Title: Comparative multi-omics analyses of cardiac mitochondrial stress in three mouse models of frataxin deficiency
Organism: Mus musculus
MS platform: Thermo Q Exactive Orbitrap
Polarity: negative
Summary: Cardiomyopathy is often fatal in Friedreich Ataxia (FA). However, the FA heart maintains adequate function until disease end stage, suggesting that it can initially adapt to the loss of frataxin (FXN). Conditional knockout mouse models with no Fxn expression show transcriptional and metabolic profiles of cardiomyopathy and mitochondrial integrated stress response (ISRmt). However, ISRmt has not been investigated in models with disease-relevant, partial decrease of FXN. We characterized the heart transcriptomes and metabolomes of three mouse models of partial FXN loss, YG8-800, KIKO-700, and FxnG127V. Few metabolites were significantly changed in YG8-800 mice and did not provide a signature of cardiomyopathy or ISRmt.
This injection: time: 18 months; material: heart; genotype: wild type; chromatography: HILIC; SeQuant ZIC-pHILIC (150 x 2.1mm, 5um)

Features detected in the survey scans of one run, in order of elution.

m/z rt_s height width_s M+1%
115.921 702 5.1e4 10 -
464.051 702 3.2e4 7 -
232.028 702 2.6e4 6 -
187.061 702 2.4e4 25 -
220.082 702 2.2e4 25 -
442.069 703 1.5e5 9 -
421.024 703 1.3e5 9 -
265.068 703 1.0e5 10 -
71.014 703 9.1e4 57 -
231.955 703 7.5e4 11 -
170.046 703 6.5e4 101 -
440.051 703 6.1e4 10 -
259.057 703 6.0e4 10 -
122.033 703 4.0e4 29 -
125.900 703 3.0e4 35 -
314.065 703 2.7e4 9 -
171.030 703 2.5e4 21 -
201.040 703 2.5e4 17 -
135.020 703 2.4e4 17 -
238.108 703 2.3e4 25 -
124.004 705 1.3e5 52 -
326.906 705 7.5e4 13 -
458.048 705 7.5e4 11 -
342.911 705 7.4e4 8 -
285.979 705 6.9e4 10 -
322.000 705 6.0e4 8 -
244.960 705 5.1e4 6 -
377.997 705 4.9e4 5 -
615.154 705 4.8e4 9 -
150.001 705 4.3e4 40 -
230.007 705 4.2e4 10 -
291.083 705 3.5e4 9 -
168.030 705 3.3e4 14 -
190.959 705 3.1e4 10 -
208.962 705 2.8e4 8 -
148.040 705 2.8e4 15 -
144.045 705 2.2e4 23 -
422.894 705 2.0e4 8 -
222.978 706 2.9e5 8 -
282.944 706 2.7e5 9 -
214.033 706 1.7e5 15 -
210.910 706 1.4e5 10 -
253.050 706 1.2e5 11 -
636.199 706 1.0e5 14 -
154.012 706 1.0e5 14 -
344.917 706 9.2e4 11 -
418.069 706 9.0e4 11 -
304.078 706 8.6e4 14 -
267.939 706 6.4e4 13 -
399.979 706 5.6e4 9 -
189.962 706 5.2e4 10 -
190.952 706 4.0e4 8 -
142.998 706 3.9e4 11 -
322.073 706 3.8e4 8 -
137.003 706 3.7e4 58 -
331.013 706 3.5e4 11 -
149.988 706 3.2e4 51 -
443.006 706 2.9e4 8 -
172.025 706 2.3e4 15 -
312.057 706 2.3e4 7 -
190.026 706 2.0e4 11 -
127.003 707 7.3e4 8 -
150.991 707 5.8e4 163 -
139.007 707 5.4e4 40 -
383.973 707 5.3e4 18 -
263.009 707 4.0e4 6 -
303.013 707 3.4e4 20 -
142.014 707 3.3e4 29 -
189.989 707 3.1e4 13 -
154.026 707 2.9e4 30 -
260.125 707 2.7e4 6 -
281.249 707 2.0e4 18 -
100.987 707 2.0e4 11 -
211.036 707 2.0e4 25 -
305.995 708 1.2e5 19 -
362.928 708 6.2e4 10 -
390.981 708 5.8e4 19 -
287.987 708 5.0e4 8 -
217.083 708 4.1e4 15 -
407.012 708 3.0e4 6 -
169.062 708 2.8e4 61 -
379.068 708 2.4e4 6 -
88.012 708 2.2e4 41 -
145.087 708 2.1e4 10 -
192.988 710 1.5e5 9 -
236.015 710 1.2e5 9 -
428.058 710 9.1e4 10 -
563.183 710 6.4e4 25 -
580.122 710 5.4e4 14 -
284.950 710 3.8e4 13 -
203.056 710 2.5e4 30 -
208.054 710 2.2e4 9 -
176.046 710 2.2e4 16 -
291.049 711 2.5e5 8 -
144.006 711 8.8e4 45 -
88.988 711 8.6e4 28 -
208.029 711 6.2e4 9 -
367.105 711 5.8e4 8 -
274.991 711 5.2e4 12 -
503.162 711 5.0e4 21 -
225.062 711 4.9e4 13 -
215.056 711 4.7e4 31 -
190.036 711 4.6e4 15 -
112.015 711 4.6e4 85 -
151.999 711 3.7e4 98 -
247.094 711 3.6e4 8 -
181.009 711 3.3e4 9 -
177.032 711 3.3e4 35 -
119.030 711 3.3e4 36 -
278.981 711 2.9e4 9 -
109.000 711 2.7e4 102 -
205.072 711 2.7e4 28 -
168.067 711 2.3e4 17 -
180.041 711 2.2e4 10 -
138.971 711 2.0e4 8 -
261.073 712 1.9e5 9 -
145.051 712 1.8e5 20 -
283.029 712 1.1e5 10 -
230.022 712 1.0e5 12 -
154.062 712 8.5e4 10 -
355.041 712 7.9e4 8 -
361.007 712 7.5e4 10 -
242.052 712 7.4e4 8 -
540.053 712 5.6e4 28 -
447.003 712 4.6e4 9 -
406.902 712 4.2e4 5 -
235.954 712 4.2e4 8 -
116.972 712 4.1e4 10 -
112.955 712 3.3e4 40 -
83.014 712 3.2e4 26 -
352.105 712 2.6e4 8 -
524.980 712 2.4e4 6 -
282.033 712 2.4e4 6 -
267.010 712 2.3e4 11 -
247.049 714 2.8e5 14 9
172.958 714 1.5e5 9 -
208.935 714 1.2e5 6 -
223.020 714 9.1e4 8 -
116.929 714 8.8e4 13 -
162.041 714 8.7e4 13 -
300.049 714 8.2e4 22 -
236.023 714 6.8e4 12 -
243.062 714 5.7e4 9 -
210.932 714 5.4e4 5 -
328.925 714 2.9e4 8 -
192.911 714 2.0e4 8 -
357.104 715 1.3e5 10 -
308.099 715 7.6e4 9 -
217.119 715 5.6e4 9 -
372.971 715 4.4e4 31 -
364.985 715 4.2e4 9 -
130.042 715 3.4e4 51 -
99.045 715 3.1e4 50 -
351.070 716 1.2e5 8 -
272.883 716 6.3e4 15 -
195.906 716 5.9e4 17 -
560.080 716 3.6e4 8 -
500.072 716 2.7e4 6 -
152.986 716 2.0e4 23 -
304.044 717 2.1e5 9 -
445.052 717 2.0e5 8 -
344.971 717 1.3e5 6 -
222.015 717 1.1e5 10 -
282.999 717 8.4e4 10 -
260.089 717 7.9e4 10 -
335.012 717 7.6e4 10 -
404.938 717 6.9e4 6 -
422.949 717 6.4e4 8 -
327.960 717 6.1e4 5 -
182.046 717 5.4e4 13 -
230.973 717 5.3e4 10 -
328.958 717 3.6e4 5 -
250.980 717 3.5e4 8 -
228.965 717 3.2e4 15 -
266.088 717 2.8e4 9 -
170.998 719 2.4e5 5 -
478.090 719 2.4e5 11 -
554.114 719 1.0e5 6 -
318.059 719 7.0e4 9 -
261.002 719 7.0e4 14 -
343.995 719 5.9e4 16 -
317.028 719 5.1e4 14 -
342.967 719 4.7e4 8 -
432.102 719 4.0e4 8 -
177.047 719 3.1e4 40 -
249.983 719 3.1e4 8 -
274.105 719 2.8e4 23 -
163.004 719 2.4e4 11 -
254.013 719 2.3e4 15 -
92.034 719 2.2e4 43 -
468.032 720 2.3e5 13 16
258.038 720 2.1e5 10 -
486.043 720 1.5e5 14 -
334.008 720 1.4e5 15 -
518.069 720 1.4e5 14 -
506.021 720 1.1e5 9 -
372.070 720 1.0e5 8 -
281.045 720 9.8e4 9 -
268.983 720 9.3e4 15 -
444.943 720 8.8e4 11 -
